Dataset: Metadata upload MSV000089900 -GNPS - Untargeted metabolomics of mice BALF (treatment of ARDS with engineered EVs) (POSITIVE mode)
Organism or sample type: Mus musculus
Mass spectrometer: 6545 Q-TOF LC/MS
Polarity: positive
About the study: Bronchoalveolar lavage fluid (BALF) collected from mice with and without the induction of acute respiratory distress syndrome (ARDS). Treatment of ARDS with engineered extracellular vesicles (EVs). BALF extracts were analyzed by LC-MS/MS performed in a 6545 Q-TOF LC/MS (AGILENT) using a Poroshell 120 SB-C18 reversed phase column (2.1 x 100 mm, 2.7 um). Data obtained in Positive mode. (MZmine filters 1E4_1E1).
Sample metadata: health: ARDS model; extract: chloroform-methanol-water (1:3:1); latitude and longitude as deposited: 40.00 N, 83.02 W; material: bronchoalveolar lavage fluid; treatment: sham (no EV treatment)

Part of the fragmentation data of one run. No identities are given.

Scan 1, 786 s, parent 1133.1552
|Mass|I %|
|:---|:---|
|1107.2556|2|
|1129.2799|2|
|1131.0586|1|
|1131.5087|2|
|1131.6420|2|
|1133.1562|100|

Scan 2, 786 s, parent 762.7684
|Mass|I %|
|:---|:---|
|361.7231|1|
|716.2060|1|
|747.4097|1|
|749.5842|1|
|759.0345|1|
|760.6703|1|
|762.7678|100|

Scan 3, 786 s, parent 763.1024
|Mass|I %|
|:---|:---|
|177.1150|1|
|598.1410|1|
|719.9602|1|
|742.8498|2|
|747.0657|1|
|748.4964|1|
|760.1223|1|
|760.7654|1|
|763.1029|100|

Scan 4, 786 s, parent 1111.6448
|Mass|I %|
|:---|:---|
|307.1805|1|
|1111.6443|100|

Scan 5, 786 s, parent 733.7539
|Mass|I %|
|:---|:---|
|159.1114|1|
|516.1423|1|
|584.4025|1|
|719.0740|1|
|719.3120|3|
|733.7553|100|

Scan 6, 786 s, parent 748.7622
|Mass|I %|
|:---|:---|
|113.0604|1|
|265.1652|2|
|317.1938|2|
|716.2802|1|
|717.3156|1|
|722.2602|1|
|744.6490|2|
|744.9651|3|
|748.7607|100|

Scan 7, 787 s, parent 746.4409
|Mass|I %|
|:---|:---|
|177.1157|2|
|199.0982|1|
|454.2660|1|
|471.2455|1|
|586.1876|1|
|612.9804|1|
|629.9716|1|
|690.9802|2|
|699.7706|1|
|726.7701|1|
|736.4101|2|
|741.4028|3|
|742.2904|3|
|742.4531|3|
|744.7094|1|
|746.4408|100|

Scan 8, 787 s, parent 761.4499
|Mass|I %|
|:---|:---|
|131.0693|1|
|221.1141|1|
|331.1770|1|
|375.2021|1|
|545.7715|3|
|603.0126|1|
|606.3646|2|
|665.0739|1|
|732.6794|1|
|741.4796|1|
|746.7024|1|
|753.1577|1|
|755.7002|1|
|755.7866|2|
|757.0989|2|
|757.7232|2|
|758.2486|1|
|761.4476|100|

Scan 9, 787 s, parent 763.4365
|Mass|I %|
|:---|:---|
|537.2537|2|
|604.1564|2|
|654.4308|2|
|660.4741|2|
|674.0011|2|
|706.2184|1|
|718.0925|1|
|740.4830|1|
|748.4219|1|
|759.4036|2|
|759.5394|2|
|760.5537|2|
|761.4811|2|
|763.4369|100|

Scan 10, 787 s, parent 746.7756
|Mass|I %|
|:---|:---|
|126.0864|1|
|177.1143|1|
|254.1422|2|
|323.8517|2|
|468.5581|1|
|551.3079|1|
|553.5477|1|
|617.8511|1|
|658.0845|3|
|667.7232|3|
|688.6096|1|
|723.9517|1|
|729.4367|1|
|740.7729|4|
|742.5845|3|
|743.0500|1|
|744.4636|3|
|746.7744|100|

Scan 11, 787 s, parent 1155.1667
|Mass|I %|
|:---|:---|
|490.4417|1|
|1118.2841|1|
|1132.5516|1|
|1146.2621|2|
|1155.1654|100|

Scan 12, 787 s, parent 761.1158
|Mass|I %|
|:---|:---|
|89.0695|1|
|137.0925|1|
|404.2285|2|
|463.9422|2|
|684.2077|3|
|684.2927|1|
|723.0742|2|
|741.0997|2|
|748.0803|1|
|753.1002|2|
|755.2988|2|
|755.7802|2|
|756.8394|2|
|756.9156|1|
|757.2765|1|
|758.1300|3|
|759.0108|1|
|761.1165|100|

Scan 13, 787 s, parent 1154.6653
|Mass|I %|
|:---|:---|
|578.0385|1|
|1151.9293|1|
|1154.6652|100|

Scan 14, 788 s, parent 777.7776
|Mass|I %|
|:---|:---|
|175.0954|1|
|437.2772|1|
|659.4071|2|
|675.8632|1|
|758.2333|1|
|770.9874|1|
|774.1975|1|
|777.7759|100|

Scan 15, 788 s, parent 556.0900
|Mass|I %|
|:---|:---|
|89.0591|3|
|133.0860|1|
|221.1395|3|
|265.1636|2|
|265.2943|1|
|276.1610|1|
|287.1787|1|
|301.8375|1|
|338.8776|1|
|480.7022|1|
|485.9756|2|
|499.9711|1|
|507.2996|2|
|540.6418|1|
|544.0028|2|
|551.0635|2|
|551.9117|1|
|556.0884|100|

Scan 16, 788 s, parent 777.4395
|Mass|I %|
|:---|:---|
|81.0313|1|
|419.6826|1|
|556.1011|1|
|762.7192|3|
|766.1545|2|
|767.1645|2|
|770.7666|1|
|771.4364|2|
|772.9102|2|
|774.7215|2|
|775.8292|2|
|777.4437|100|

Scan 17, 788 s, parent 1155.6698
|Mass|I %|
|:---|:---|
|946.1976|1|
|1099.8036|1|
|1132.6539|1|
|1135.6998|2|
|1145.9286|2|
|1151.8868|1|
|1153.9822|2|
|1155.6697|100|

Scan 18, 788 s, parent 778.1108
|Mass|I %|
|:---|:---|
|125.0967|1|
|536.2320|1|
|765.3895|2|
|766.9791|2|
|770.8643|2|
|774.9942|2|
|775.2815|2|
|775.3904|1|
|778.1123|100|

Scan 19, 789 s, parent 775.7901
|Mass|I %|
|:---|:---|
|89.0580|1|
|181.1068|1|
|254.1381|1|
|728.3910|2|
|728.9850|1|
|744.2783|2|
|755.4473|2|
|764.8005|2|
|765.6197|2|
|765.8216|2|
|766.7228|1|
|770.1160|1|
|773.3154|1|
|773.3677|3|
|773.4385|3|
|773.7675|2|
|773.8948|3|
|775.7910|100|

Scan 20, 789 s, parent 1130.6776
|Mass|I %|
|:---|:---|
|89.0597|2|
|113.0594|1|
|133.0880|2|
|883.7278|2|
|884.2040|3|
|941.1434|1|
|1115.6046|1|
|1123.1353|1|
|1126.5087|3|
|1126.5636|3|
|1127.1527|2|
|1127.5629|2|
|1127.7633|3|
|1128.0743|3|
|1128.5992|1|
|1128.9207|3|
|1129.1587|1|
|1130.6752|100|

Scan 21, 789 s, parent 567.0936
|Mass|I %|
|:---|:---|
|89.0596|1|
|115.0777|2|
|117.0893|1|
|124.0799|2|
|133.0864|2|
|177.0932|2|
|199.1263|1|
|221.1361|1|
|243.1528|3|
|338.8839|2|
|375.9847|2|
|412.2554|2|
|455.9419|1|
|529.6644|1|
|544.8375|3|
|562.3387|1|
|563.3379|2|
|567.0931|100|

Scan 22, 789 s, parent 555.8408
|Mass|I %|
|:---|:---|
|133.0831|2|
|155.0966|5|
|177.1172|4|
|219.1240|1|
|221.1402|5|
|243.1524|5|
|265.1652|3|
|279.8421|2|
|353.2123|2|
|384.1967|2|
|407.7312|2|
|441.2742|2|
|441.7724|2|
|471.9158|2|
|485.2967|3|
|514.9791|2|
|549.4769|3|
|555.8412|100|

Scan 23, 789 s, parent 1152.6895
|Mass|I %|
|:---|:---|
|89.0600|1|
|732.8652|1|
|926.1294|3|
|1097.6257|1|
|1114.3677|3|
|1117.1655|1|
|1132.3558|1|
|1141.6353|1|
|1143.6638|1|
|1150.1378|3|
|1152.6877|100|

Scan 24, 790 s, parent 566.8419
|Mass|I %|
|:---|:---|
|89.0598|2|
|124.0801|3|
|133.0834|6|
|177.1122|4|
|199.1241|2|
|221.1416|2|
|309.1707|2|
|367.8987|2|
|374.7257|2|
|441.7732|2|
|470.6503|3|
|485.3015|2|
|485.9663|2|
|506.6126|2|
|535.3319|2|
|562.5836|2|
|563.8394|3|
|566.8430|100|

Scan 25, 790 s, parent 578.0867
|Mass|I %|
|:---|:---|
|89.0613|67|
|168.1062|38|
|177.1125|34|
|199.0932|80|
|219.1249|56|
|221.1348|100|
|265.1604|45|
|279.8381|69|
|307.1761|33|
|309.1913|68|
|367.8952|79|
|368.2258|36|
|441.2745|47|
|554.9708|44|
|569.2478|34|
|572.2183|80|
|572.5610|71|
|574.5368|53|

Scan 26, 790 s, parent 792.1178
|Mass|I %|
|:---|:---|
|420.2104|1|
|545.6918|2|
|596.5460|2|
|620.3964|1|
|698.0849|2|
|735.6997|1|
|755.2775|2|
|767.2134|2|
|768.5110|2|
|771.0793|1|
|777.4312|1|
|785.0506|2|
|788.7823|2|
|789.2474|2|
|789.3922|3|
|789.6845|2|
|790.0206|3|
|792.1160|100|

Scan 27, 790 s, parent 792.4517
|Mass|I %|
|:---|:---|
|126.0035|1|
|265.1665|1|
|489.2850|1|
|691.0066|1|
|750.7671|2|
|784.7509|1|
|787.0609|1|
|787.4152|2|
|788.1592|2|
|789.3946|2|
|790.3933|2|
|790.7095|2|
|792.4525|100|

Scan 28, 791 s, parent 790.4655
|Mass|I %|
|:---|:---|
|471.7144|3|
|636.8197|3|
|721.4930|3|
|723.9788|3|
|727.0164|3|
|765.0940|3|
|767.0760|3|
|770.1117|2|
|774.4617|3|
|775.0740|3|
|779.4991|3|
|786.0814|3|
|786.5316|3|
|786.8448|3|
|788.1315|3|
|788.6749|3|
|788.8287|3|
|790.4661|100|

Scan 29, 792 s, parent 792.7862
|Mass|I %|
|:---|:---|
|667.9713|3|
|675.0576|2|
|703.7344|3|
|778.4294|3|
|781.7464|3|
|782.2544|2|
|782.5081|3|
|782.5875|3|
|782.7864|3|
|785.5448|2|
|788.0056|3|
|789.2396|3|
|789.3894|3|
|789.6960|3|
|790.1277|3|
|790.4572|3|
|790.5948|3|
|792.7866|100|

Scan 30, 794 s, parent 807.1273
|Mass|I %|
|:---|:---|
|525.9177|2|
|563.2764|1|
|662.0799|2|
|690.9068|3|
|730.4036|1|
|753.1804|2|
|763.2734|3|
|794.4899|3|
|794.5698|1|
|797.4826|1|
|802.1343|3|
|803.4366|1|
|803.7637|3|
|804.2284|1|
|804.2893|3|
|805.2635|4|
|805.3682|3|
|807.1241|100|

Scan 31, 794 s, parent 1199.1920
|Mass|I %|
|:---|:---|
|1019.8979|1|
|1088.2148|3|
|1154.0010|3|
|1186.6184|1|
|1195.1281|1|
|1196.4980|1|
|1199.1917|100|

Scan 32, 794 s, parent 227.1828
|Mass|I %|
|:---|:---|
|71.0861|3|
|102.0119|6|
|107.0841|3|
|112.0860|4|
|173.1317|4|
|180.9488|3|
|194.9607|5|
|194.9918|6|
|199.1713|5|
|209.0440|3|
|209.1717|8|
|227.1824|100|

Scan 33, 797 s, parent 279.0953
|Mass|I %|
|:---|:---|
|73.0275|3|
|246.9068|4|
|246.9453|4|
|247.0442|4|
|254.1724|4|
|260.9156|1|
|261.0010|1|
|262.9572|6|
|270.1847|3|
|279.0940|100|

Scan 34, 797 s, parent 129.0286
|Mass|I %|
|:---|:---|
|56.9410|3|
|68.9810|3|
|79.0156|4|
|84.9592|7|
|95.0068|4|
|97.0041|16|
|100.9347|12|
|109.0242|2|
|129.0307|100|

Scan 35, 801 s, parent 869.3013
|Mass|I %|
|:---|:---|
|81.0313|3|
|250.1768|2|
|409.1634|45|
|410.1700|3|
|415.3240|1|
|441.2178|4|
|483.1242|2|
|509.1686|2|
|747.2066|5|
|856.1194|6|
|856.2186|1|
|858.9811|6|
|864.6277|3|
|865.1500|6|
|866.9853|6|
|867.1331|6|
|867.7674|6|
|869.2993|100|

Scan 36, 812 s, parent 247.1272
|Mass|I %|
|:---|:---|
|84.9597|68|
|136.9315|16|
|140.9164|70|
|152.9866|16|
|170.9269|30|
|182.8782|30|
|183.0659|23|
|186.9178|46|
|189.0198|28|
|196.9320|37|
|196.9855|50|
|197.0096|21|
|197.1378|18|
|214.9168|100|
|229.1195|13|
|229.2309|20|
|230.9727|28|
|247.1285|12|

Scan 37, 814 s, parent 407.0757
|Mass|I %|
|:---|:---|
|73.0274|47|
|80.0470|56|
|87.9687|74|
|108.0797|40|
|203.0892|52|
|209.1597|44|
|261.0272|65|
|268.8734|90|
|277.1843|67|
|293.7733|44|
|333.1671|62|
|342.8987|29|
|346.8348|100|
|347.1783|73|
|368.8665|45|
|370.9292|51|
|375.2156|47|
|379.2558|29|

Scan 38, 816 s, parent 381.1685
|Mass|I %|
|:---|:---|
|65.0364|10|
|120.0868|10|
|145.1090|11|
|149.0234|9|
|209.1144|10|
|253.0980|14|
|305.1726|15|
|305.2169|10|
|319.1912|11|
|320.2203|7|
|323.1824|19|
|333.0494|8|
|340.0218|12|
|348.9780|23|
|349.0114|14|
|359.7365|24|
|363.1779|11|
|381.1662|100|

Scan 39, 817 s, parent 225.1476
|Mass|I %|
|:---|:---|
|83.0117|64|
|83.0461|26|
|95.0835|26|
|97.0634|23|
|105.0337|31|
|147.1149|25|
|174.9342|69|
|174.9576|36|
|189.0464|59|
|192.9371|67|
|193.0074|48|
|207.0685|34|
|207.1688|28|
|208.0355|56|
|208.1664|27|
|209.0425|32|
|219.1752|58|
|225.1488|100|

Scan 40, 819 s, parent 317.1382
|Mass|I %|
|:---|:---|
|84.9579|11|
|101.0938|12|
|110.0386|6|
|141.0906|6|
|183.0704|8|
|230.2516|7|
|241.0759|5|
|248.9096|7|
|249.9000|6|
|253.1268|8|
|256.2610|12|
|264.8798|5|
|264.9203|8|
|265.0498|5|
|271.1157|7|
|271.1778|14|
|295.1998|7|
|317.1367|100|

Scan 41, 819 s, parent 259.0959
|Mass|I %|
|:---|:---|
|59.0488|43|
|84.9604|100|
|98.9723|12|
|107.0876|11|
|121.0999|39|
|141.0388|27|
|150.0956|30|
|168.9131|83|
|183.9639|38|
|192.9097|90|
|195.0733|45|
|197.0285|18|
|199.1116|36|
|199.1303|10|
|208.0309|25|
|208.9350|48|
|214.9180|19|
|228.1001|18|

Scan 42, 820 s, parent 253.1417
|Mass|I %|
|:---|:---|
|71.0474|58|
|84.9608|41|
|95.0876|29|
|102.9658|52|
|123.0825|40|
|174.9536|90|
|179.0900|42|
|179.1080|57|
|188.9281|53|
|189.0735|100|
|189.9110|72|
|203.0341|55|
|207.0690|45|
|216.9222|53|
|216.9379|47|
|217.0844|30|
|220.9712|38|
|237.0757|32|

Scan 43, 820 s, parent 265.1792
|Mass|I %|
|:---|:---|
|54.0017|1|
|203.9763|5|
|219.0695|1|
|232.9722|7|
|233.0672|11|
|265.1783|100|

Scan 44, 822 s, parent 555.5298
|Mass|I %|
|:---|:---|
|57.0704|2|
|114.0730|2|
|256.2655|10|
|281.2643|3|
|282.2615|100|
|283.2626|2|
|555.5302|90|

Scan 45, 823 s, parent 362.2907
|Mass|I %|
|:---|:---|
|62.9510|9|
|114.0750|12|
|158.0756|2|
|247.1678|3|
|256.2594|5|
|257.2705|4|
|274.2724|7|
|282.2628|60|
|283.2575|5|
|289.0867|3|
|290.7769|1|
|294.9243|6|
|300.2726|18|
|301.2637|2|
|318.2831|3|
|344.2844|3|
|345.1598|1|
|362.2903|100|

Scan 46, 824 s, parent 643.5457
|Mass|I %|
|:---|:---|
|133.0873|7|
|274.2749|14|
|281.2633|7|
|282.2611|100|
|283.2647|7|
|300.2709|4|
|326.2682|31|
|344.2861|8|
|369.2747|5|
|370.2771|73|
|371.2762|6|
|372.8582|2|
|420.7360|3|
|422.8719|2|
|605.5176|3|
|607.5251|68|
|607.5837|7|
|608.5242|3|

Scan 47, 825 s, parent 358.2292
|Mass|I %|
|:---|:---|
|144.0305|2|
|264.1661|9|
|268.1936|1|
|280.1965|1|
|282.2110|9|
|294.2080|2|
|310.2055|9|
|311.2002|2|
|312.2230|100|
|313.2253|10|
|313.3624|1|
|340.2219|2|
|358.2287|41|

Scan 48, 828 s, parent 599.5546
|Mass|I %|
|:---|:---|
|57.0710|2|
|102.0906|2|
|114.0721|1|
|146.1227|1|
|281.2638|7|
|282.0555|1|
|282.2610|100|
|282.3344|1|
|283.2623|3|
|300.2895|9|
|325.2862|2|
|326.2881|31|
|327.2937|2|
|490.9865|2|
|581.5258|3|
|599.5571|65|

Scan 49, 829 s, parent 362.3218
|Mass|I %|
|:---|:---|
|60.0435|5|
|70.0668|2|
|114.0720|6|
|132.1015|5|
|146.1185|3|
|212.2323|3|
|240.2678|3|
|256.2644|53|
|282.2598|3|
|300.2924|100|
|318.2979|7|
|326.2882|12|
|344.2974|29|

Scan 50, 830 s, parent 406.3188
|Mass|I %|
|:---|:---|
|70.0624|12|
|102.0919|13|
|256.2645|44|
|257.2636|7|
|282.2600|6|
|284.2664|9|
|300.2897|59|
|303.1089|7|
|310.8323|6|
|318.2987|10|
|326.2868|9|
|344.2744|30|
|344.2980|100|
|345.2976|9|
|362.3295|9|
|363.2155|6|
|388.3174|45|
|389.3319|6|

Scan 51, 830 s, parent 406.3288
|Mass|I %|
|:---|:---|
|89.0403|14|
|114.0743|12|
|132.0827|19|
|132.1013|8|
|190.1371|7|
|190.9267|8|
|238.2521|7|
|256.2647|52|
|257.2616|8|
|270.1560|6|
|300.2922|100|
|301.2953|9|
|318.3022|14|
|324.8019|7|
|344.2955|57|
|362.3295|11|
|370.3145|7|
|388.3195|28|

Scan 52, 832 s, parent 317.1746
|Mass|I %|
|:---|:---|
|57.0686|6|
|70.0668|5|
|71.0839|4|
|84.9599|2|
|88.0766|10|
|102.0911|9|
|113.0773|6|
|146.1190|3|
|230.2469|3|
|256.2646|100|
|267.1143|1|
|274.2723|2|
|281.2696|7|
|282.2678|1|
|299.1613|12|
|300.1692|2|
|300.2907|7|
|317.1747|6|

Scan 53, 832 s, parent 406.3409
|Mass|I %|
|:---|:---|
|57.0669|7|
|58.0644|4|
|70.0645|6|
|89.0574|4|
|102.0913|7|
|132.0985|6|
|226.0662|5|
|256.2654|32|
|257.2661|5|
|282.2615|5|
|300.2915|100|
|301.3065|6|
|342.8576|4|
|344.3146|53|
|362.3355|4|
|370.3096|7|
|387.2862|5|
|388.3135|24|

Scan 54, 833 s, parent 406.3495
|Mass|I %|
|:---|:---|
|57.0694|2|
|71.0499|1|
|132.1028|1|
|146.1168|1|
|158.1004|1|
|210.9755|1|
|212.2332|2|
|256.2622|5|
|274.2755|2|
|282.2614|1|
|300.2910|28|
|301.2951|1|
|320.3113|1|
|344.3125|15|
|362.3261|1|
|388.3042|5|
|388.3235|4|
|406.3516|100|

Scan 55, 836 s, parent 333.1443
|Mass|I %|
|:---|:---|
|58.0643|35|
|99.0611|27|
|147.0796|15|
|203.1399|14|
|221.0130|16|
|239.0703|17|
|242.2494|40|
|255.1092|24|
|271.1387|100|
|273.1154|30|
|277.0769|36|
|285.2575|14|
|289.1448|14|
|297.2603|62|
|298.2501|15|
|301.1690|20|
|302.9466|13|
|315.1273|17|

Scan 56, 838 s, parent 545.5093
|Mass|I %|
|:---|:---|
|230.2474|6|
|239.8737|2|
|282.2637|4|
|315.2711|2|
|316.2683|49|
|402.3039|2|
|458.7362|1|
|465.2845|2|
|469.1443|3|
|506.9933|2|
|513.0278|4|
|514.0762|1|
|526.3481|2|
|527.0133|1|
|527.4952|47|
|528.5002|3|
|531.4665|1|
|545.5079|100|

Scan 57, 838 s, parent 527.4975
|Mass|I %|
|:---|:---|
|80.9494|3|
|88.0736|5|
|124.0808|3|
|154.9986|8|
|228.2337|4|
|230.2496|15|
|242.2468|17|
|256.2497|6|
|257.2462|6|
|271.0873|4|
|280.2387|5|
|281.2679|3|
|282.2618|19|
|298.2544|15|
|315.2711|3|
|316.2668|23|
|461.7451|6|
|527.4968|100|

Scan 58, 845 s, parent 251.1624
|Mass|I %|
|:---|:---|
|79.0524|55|
|83.0862|14|
|84.9588|45|
|121.0993|47|
|142.9900|81|
|160.9165|11|
|175.0107|12|
|176.1173|44|
|177.1259|26|
|202.9762|32|
|211.9190|17|
|215.0559|45|
|215.9425|24|
|215.9574|17|
|233.1547|56|
|233.1846|24|
|234.0165|24|
|251.1655|100|

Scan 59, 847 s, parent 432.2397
|Mass|I %|
|:---|:---|
|83.0480|6|
|89.0576|11|
|90.0668|8|
|105.0697|100|
|121.0640|30|
|145.0962|6|
|147.1222|10|
|186.2200|7|
|204.1445|8|
|223.1676|5|
|288.9921|7|
|327.2250|5|
|333.9319|7|
|363.8274|7|
|392.7766|15|
|396.0405|10|
|415.2727|6|
|432.2340|5|

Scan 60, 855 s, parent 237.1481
|Mass|I %|
|:---|:---|
|57.0692|100|
|67.0519|39|
|69.0674|56|
|81.0714|72|
|96.0786|63|
|98.9748|83|
|103.0557|65|
|111.0874|37|
|127.0741|67|
|132.1051|58|
|138.0914|45|
|142.9793|37|
|149.0255|41|
|149.0565|60|
|179.0634|81|
|193.0476|57|
|208.0685|66|
|237.1464|50|
